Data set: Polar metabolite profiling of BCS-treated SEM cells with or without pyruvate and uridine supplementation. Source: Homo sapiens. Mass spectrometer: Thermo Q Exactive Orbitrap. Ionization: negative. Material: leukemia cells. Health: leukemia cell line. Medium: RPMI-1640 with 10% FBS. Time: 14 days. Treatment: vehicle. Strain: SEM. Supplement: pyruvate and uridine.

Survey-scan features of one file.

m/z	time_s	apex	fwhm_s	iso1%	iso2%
169.000	452	1.4e5	42	-	-
527.043	452	7.8e4	28	36	-
118.030	452	5.9e4	38	-	-
413.057	452	5.3e4	15	-	-
143.108	454	9.9e5	11	-	-
275.013	454	9.5e5	3	8	-
229.986	454	9.1e5	3	-	-
362.993	454	7.7e5	3	16	-
274.000	454	7.1e5	3	-	-
350.975	454	3.5e5	3	-	-
124.023	454	3.3e5	60	-	-
260.993	454	3.2e5	3	-	-
586.992	454	3.1e5	5	33	-
228.012	454	2.9e5	3	-	-
122.991	454	2.8e5	36	-	-
276.987	454	2.4e5	3	-	-
426.937	454	2.4e5	3	-	-
275.979	454	2.3e5	5	-	-
321.001	454	2.1e5	3	-	-
110.991	454	1.9e5	18	-	-
625.951	454	1.9e5	5	21	-
427.054	454	1.5e5	29	-	-
426.071	454	1.4e5	24	-	-
416.946	454	1.3e5	3	-	-
149.046	454	1.3e5	18	-	-
381.990	454	1.0e5	18	-	-
410.046	454	9.6e4	49	-	-
584.976	454	8.8e4	8	-	-
398.058	454	8.4e4	20	-	-
168.984	454	8.1e4	20	-	-
148.994	454	7.7e4	41	-	-
99.045	454	6.6e4	53	-	-
100.985	454	5.9e4	50	-	-
228.205	454	5.4e4	12	-	-
197.977	455	1.2e5	18	-	-
130.087	455	6.9e4	14	-	-
117.056	455	5.4e4	9	-	-
425.057	456	1.1e5	13	-	-
339.200	456	8.3e4	56	-	-
112.988	457	5.4e5	12	-	-
406.044	457	3.7e5	32	13	-
162.041	457	1.6e5	45	-	-
424.054	457	1.4e5	23	-	-
405.048	457	1.4e5	22	-	-
185.987	457	9.1e4	56	-	-
127.040	457	8.7e4	54	-	-
407.064	457	8.0e4	15	-	-
129.030	457	7.4e4	59	-	-
291.008	457	6.4e4	24	-	-
163.113	457	6.3e4	41	-	-
464.991	458	6.1e4	41	21	-
784.154	458	1.7e5	9	29	-
249.149	458	1.4e5	50	-	-
170.994	458	1.1e5	14	-	-
405.060	458	6.3e4	14	-	-
401.057	460	4.0e5	42	-	-
76.970	460	2.6e5	51	-	-
330.047	460	2.2e5	22	-	-
396.970	460	1.7e5	6	-	-
254.015	460	1.5e5	28	-	-
124.018	460	5.7e4	11	-	-
145.087	460	5.5e4	9	-	-
509.033	461	5.3e4	29	-	-
87.009	461	9.5e5	33	-	-
112.988	461	4.9e5	8	-	-
71.014	461	2.9e5	21	-	-
193.072	461	1.4e5	12	-	-
163.062	461	1.2e5	44	-	-
133.087	461	7.2e4	38	-	-
134.025	461	5.4e4	14	-	-
115.076	463	9.4e5	66	-	-
101.061	463	4.0e5	143	-	-
74.991	463	2.0e5	48	-	-
261.149	463	1.2e5	45	-	-
93.001	463	9.5e4	38	-	-
210.034	463	8.2e4	35	-	-
299.044	463	6.7e4	50	-	-
423.068	463	6.4e4	28	-	-
130.999	463	5.4e4	33	-	-
323.062	464	2.2e5	24	17	-
259.046	464	1.6e5	36	-	-
321.046	464	1.4e5	32	-	-
80.965	464	1.0e6	8	-	-
143.108	464	9.5e5	11	-	-
145.014	464	6.3e5	8	-	-
93.034	464	2.2e5	48	-	-
98.025	464	1.5e5	75	-	-
404.044	464	1.1e5	20	-	-
96.977	464	1.0e5	53	-	-
200.986	464	7.4e4	35	-	-
155.108	464	7.1e4	45	-	-
313.004	464	6.8e4	27	-	-
241.145	464	5.9e4	45	-	-
102.056	464	5.6e4	24	-	-
153.092	464	5.5e4	24	-	-
364.052	466	2.1e5	24	-	-
371.066	466	1.7e5	49	32	-
201.040	466	1.5e5	41	-	-
243.051	466	1.4e5	23	-	-
298.047	466	1.0e5	44	-	-
113.061	466	9.0e4	24	-	-
172.958	466	8.3e4	41	-	-
197.979	466	8.1e4	18	-	-
220.147	466	7.7e4	11	-	-
211.134	466	6.7e4	41	-	-
151.997	466	6.1e4	20	-	-
422.055	466	5.7e4	21	-	-
364.991	467	7.8e5	3	-	-
365.993	467	4.1e5	27	-	-
197.978	467	1.2e5	36	-	-
149.009	467	1.1e5	42	-	-
325.998	467	9.1e4	14	27	-
386.034	467	9.1e4	15	-	-
245.043	467	7.0e4	9	-	-
169.051	467	6.7e4	36	-	-
399.041	467	5.8e4	18	-	-
390.982	469	1.2e5	33	-	-
402.061	469	7.3e4	44	-	-
381.031	469	3.1e5	44	-	-
408.059	469	2.8e5	29	-	-
113.024	469	1.1e5	54	-	-
505.064	469	9.7e4	20	-	-
379.015	469	8.0e4	24	-	-
383.066	469	6.2e4	16	-	-
90.028	469	5.3e4	12	-	-
185.112	470	1.0e5	54	-	-
78.919	470	9.9e4	14	-	-
397.080	470	9.4e4	11	12	-
578.931	470	8.6e4	9	-	-
487.002	470	6.6e4	9	-	-
173.118	470	6.2e4	38	-	-
409.025	470	5.8e4	20	-	-
169.098	470	5.5e4	35	-	-
126.020	470	5.3e4	9	-	-
342.045	472	7.0e4	17	-	-
270.946	472	1.0e6	10	7	91
382.063	472	3.0e5	23	-	-
379.069	472	2.0e5	17	-	-
408.046	472	1.8e5	27	-	-
166.040	472	8.7e4	45	-	-
249.170	472	8.2e4	42	-	-
199.098	472	8.2e4	85	-	-
167.038	472	7.3e4	21	-	-
161.046	472	7.0e4	26	-	-
112.988	473	5.4e5	6	-	-
403.061	473	2.2e5	15	-	-
179.056	473	1.3e5	26	-	-
80.917	473	1.0e5	12	-	-
72.993	473	1.0e5	48	-	-
96.009	473	6.5e4	30	-	-
221.030	473	5.9e4	26	-	-
153.092	473	5.5e4	17	-	-
295.885	475	8.2e4	15	-	-
189.052	475	6.2e4	26	-	-
351.074	476	2.3e5	11	10	-
327.047	476	9.5e4	11	-	-
297.883	476	6.9e4	14	-	-
253.093	476	5.9e4	9	-	-
112.988	478	5.8e5	5	-	-
71.014	478	3.0e5	17	-	-
181.062	478	1.9e5	9	-	-
235.170	478	1.3e5	50	-	-
247.994	478	1.1e5	8	-	-
153.067	478	7.1e4	9	-	-
402.991	478	6.3e4	9	-	-
81.046	478	6.2e4	39	-	-
350.078	478	5.6e4	12	-	-
362.041	480	7.8e5	15	-	-
380.052	480	4.5e5	15	-	-
380.065	480	4.1e5	16	-	-
378.049	480	4.0e5	15	14	-
477.069	480	1.2e5	14	30	-
419.988	480	9.4e4	33	-	-
93.019	480	8.3e4	48	-	-
159.103	480	5.9e4	36	-	-
183.012	480	5.4e4	9	-	-
393.049	481	1.0e5	26	-	-
379.033	481	1.0e5	17	-	-
433.080	481	8.2e4	15	-	-
344.976	481	6.9e4	16	-	-
353.009	481	3.2e5	9	19	-
377.053	481	1.2e5	17	-	-
287.052	481	8.8e4	9	-	-
258.023	482	1.2e5	7	8	-
160.991	483	2.2e5	18	-	-
377.034	483	1.8e5	13	-	-
395.044	483	1.2e5	12	-	-
189.021	483	9.3e4	14	-	-
262.018	483	8.7e4	8	-	-
395.064	483	8.0e4	9	-	-
365.042	483	6.7e4	11	-	-
322.980	483	5.7e4	6	-	-
349.014	484	4.8e5	9	16	-
305.024	484	2.4e5	9	12	-
345.027	484	1.3e5	12	-	-
266.998	484	1.4e5	17	-	-
175.013	484	9.6e4	12	-	-
397.008	484	7.2e4	16	-	-
123.056	484	5.8e4	9	-	-
134.865	484	5.6e4	8	-	-
173.093	484	5.5e4	12	-	-
359.048	485	7.4e4	9	-	-
195.811	486	3.6e5	17	-	-
373.062	486	2.9e5	17	-	-
199.805	486	1.9e5	15	-	-
162.969	486	1.6e5	11	-	-
315.033	486	1.5e5	15	-	-
201.052	486	1.2e5	14	-	-
226.985	486	1.1e5	8	-	-
331.053	486	1.0e5	6	-	-
394.009	486	8.4e4	11	-	-
168.008	486	7.6e4	8	-	-
201.802	486	6.7e4	6	-	-
383.114	486	6.6e4	6	-	-
446.990	487	2.3e5	6	17	-
366.074	487	6.5e4	8	-	-
112.988	487	8.4e5	12	-	-
349.039	487	6.5e5	9	-	-
365.054	487	5.1e5	18	-	-
211.001	487	4.9e5	9	-	-
163.017	487	4.6e5	14	-	-
197.808	487	4.6e5	18	-	-
167.021	487	4.6e5	9	-	-
369.013	487	4.4e5	9	11	-
195.051	487	4.3e5	9	-	-
163.030	487	4.1e5	9	-	-
163.032	487	3.9e5	12	-	-
291.053	487	3.5e5	6	11	-
380.986	487	3.2e5	12	-	-
367.069	487	2.7e5	6	-	-
353.036	487	2.0e5	13	-	-
220.983	487	1.7e5	11	-	-
364.057	487	1.4e5	8	-	-
173.082	487	1.4e5	15	-	-
160.842	487	1.1e5	8	-	-
365.013	487	1.1e5	6	-	-
103.000	487	1.1e5	6	-	-
157.051	487	1.0e5	54	-	-
159.066	487	1.0e5	63	-	-
293.069	487	8.9e4	7	-	-
351.055	487	8.8e4	8	-	-
222.981	487	8.1e4	8	-	-
257.041	487	7.6e4	8	-	-
294.008	487	7.6e4	8	-	-
421.043	487	7.0e4	15	-	-
290.056	487	6.9e4	8	-	-
562.066	487	6.7e4	8	-	-
239.129	487	5.7e4	8	-	-
102.976	487	5.3e4	6	-	-
418.995	488	7.6e4	9	-	-
371.029	488	6.3e4	6	-	-
374.112	489	6.8e4	14	-	-
329.073	490	2.1e5	6	-	-
87.009	490	9.1e5	9	-	-
339.075	490	4.8e5	7	13	-
341.018	490	3.4e5	8	9	-
376.050	490	2.3e5	20	-	-
299.062	490	2.1e5	7	-	-
134.987	490	1.6e5	6	-	-
338.077	490	1.2e5	6	-	-
181.072	490	7.2e4	6	-	-
274.055	490	6.8e4	11	-	-
113.061	490	6.3e4	6	-	-
431.057	490	5.4e4	4	-	-
75.009	492	1.1e6	65	-	-
263.058	492	3.9e5	9	9	-
271.067	492	1.9e5	4	-	-
101.004	492	1.4e5	7	-	-
354.068	492	1.3e5	14	-	-
326.073	492	1.2e5	5	-	-
178.992	492	1.2e5	48	-	-
132.868	492	1.1e5	24	-	-
189.040	492	1.0e5	9	-	-
162.839	492	8.3e4	11	-	-
491.093	492	7.6e4	4	-	-
221.082	492	6.0e4	8	-	-
503.004	492	5.5e4	3	-	-
378.014	492	5.5e4	4	-	-
357.068	493	2.6e5	10	19	-
308.067	493	1.1e6	6	-	-
137.034	493	7.3e5	9	-	-
177.040	493	5.5e5	12	-	-
209.989	493	4.6e5	13	-	-
313.023	493	2.5e5	5	-	-
241.012	493	2.2e5	12	-	-
217.048	493	1.3e5	7	-	-
72.993	493	1.3e5	39	-	-
161.026	493	1.2e5	7	-	-
197.996	493	1.0e5	6	-	-
435.055	493	1.0e5	6	-	-
589.031	493	8.2e4	7	-	-
325.059	493	7.3e4	5	-	-
239.003	494	1.9e5	9	-	-
567.049	494	1.8e5	6	23	-
230.067	494	1.6e5	17	-	-
534.022	494	1.2e5	12	-	-
351.073	494	8.7e4	7	-	-
349.058	494	8.6e4	10	-	-
226.973	494	5.7e4	6	-	-
213.982	495	7.1e5	60	-	-
244.023	495	3.2e5	13	-	-
808.123	495	2.4e5	10	-	-
319.995	495	1.6e5	6	-	-
342.980	495	1.5e5	12	-	-
183.007	495	1.1e5	13	-	-
243.009	495	1.1e5	6	-	-
325.095	495	1.0e5	6	-	-
118.014	495	9.7e4	7	-	-
466.011	495	8.6e4	3	-	-
664.986	495	7.6e4	9	-	-
369.067	495	7.5e4	7	-	-
563.042	495	6.9e4	6	-	-
437.071	495	6.4e4	7	-	-
345.067	495	6.2e4	6	-	-
638.999	495	6.1e4	7	-	-
238.007	495	5.5e4	6	-	-
512.040	496	1.1e5	10	-	-
643.006	496	7.9e4	7	-	-
556.006	496	5.6e4	12	-	-
112.988	496	1.2e6	6	-	-
309.046	496	1.2e6	9	11	-
334.059	496	1.1e6	7	9	-
281.051	496	6.9e5	7	14	-
289.037	496	6.6e5	6	9	-
318.064	496	4.1e5	6	-	-
362.054	496	4.0e5	12	-	-
124.988	496	3.8e5	19	-	-
323.043	496	3.6e5	6	-	-
350.054	496	3.3e5	6	-	-
352.057	496	3.1e5	12	-	-
333.062	496	2.9e5	6	-	-
317.032	496	2.9e5	9	16	-
352.070	496	2.4e5	9	-	-
86.025	496	1.7e5	19	-	-
245.007	496	1.6e5	7	-	-
290.069	496	1.5e5	6	-	-
343.052	496	1.5e5	9	-	-
229.959	496	1.4e5	8	-	-
185.969	496	1.4e5	10	-	-
397.964	496	1.4e5	4	-	-
133.014	496	1.3e5	20	-	-
176.028	496	1.2e5	6	-	-
315.057	496	1.2e5	6	-	-
513.024	496	1.2e5	9	-	-
277.056	496	1.1e5	16	-	-
322.046	496	1.0e5	6	-	-
487.993	496	1.0e5	6	-	-
247.047	496	1.0e5	9	-	-
458.068	496	9.7e4	7	-	-
316.036	496	8.5e4	10	-	-
551.982	496	8.2e4	7	-	-
273.073	496	8.2e4	9	-	-
307.988	496	7.2e4	4	-	-
277.037	496	7.0e4	6	-	-
148.994	496	7.0e4	10	-	-
93.034	496	7.0e4	7	-	-
403.556	496	6.9e4	13	-	-
356.999	496	6.6e4	9	-	-
593.959	496	6.6e4	4	-	-
476.026	496	6.6e4	9	-	-
323.080	496	6.4e4	4	-	-
348.075	496	5.7e4	4	-	-
405.006	496	5.6e4	10	-	-
445.056	496	5.5e4	4	-	-
440.964	496	5.4e4	4	-	-
273.025	496	5.3e4	4	-	-
249.025	497	1.2e6	15	12	1
334.061	497	2.9e5	6	35	-
288.041	497	1.4e5	6	-	-
382.063	498	4.2e5	20	42	-
361.057	498	2.0e5	4	-	-
100.012	498	1.8e5	19	-	-
144.964	498	1.8e5	9	-	-
364.069	498	1.4e5	9	-	-
145.029	498	1.3e5	9	-	-
305.032	498	1.1e5	4	-	-
320.063	498	1.0e5	21	-	-
338.973	498	8.8e4	10	-	-
548.040	498	8.3e4	4	-	-
530.014	498	7.4e4	7	-	-
247.004	498	7.0e4	9	-	-
401.124	498	5.6e4	20	-	-
216.993	499	6.9e5	9	-	-
118.051	499	6.5e5	18	-	-
196.986	499	4.1e5	10	-	-
158.993	499	3.0e5	15	-	-
94.925	499	1.9e5	10	-	-
246.057	499	1.8e5	15	-	-
426.070	499	1.1e5	4	-	-
294.009	499	8.8e4	12	-	-
86.001	499	8.3e4	7	-	-
244.985	499	7.0e4	4	-	-
223.134	499	6.2e4	6	-	-
421.020	499	6.1e4	9	-	-
385.051	499	5.5e4	15	-	-
300.036	499	5.3e4	7	-	-
105.019	501	1.2e6	26	-	-
144.006	501	9.7e5	14	-	-
182.988	501	9.0e5	9	-	-
212.002	501	5.1e5	19	-	-
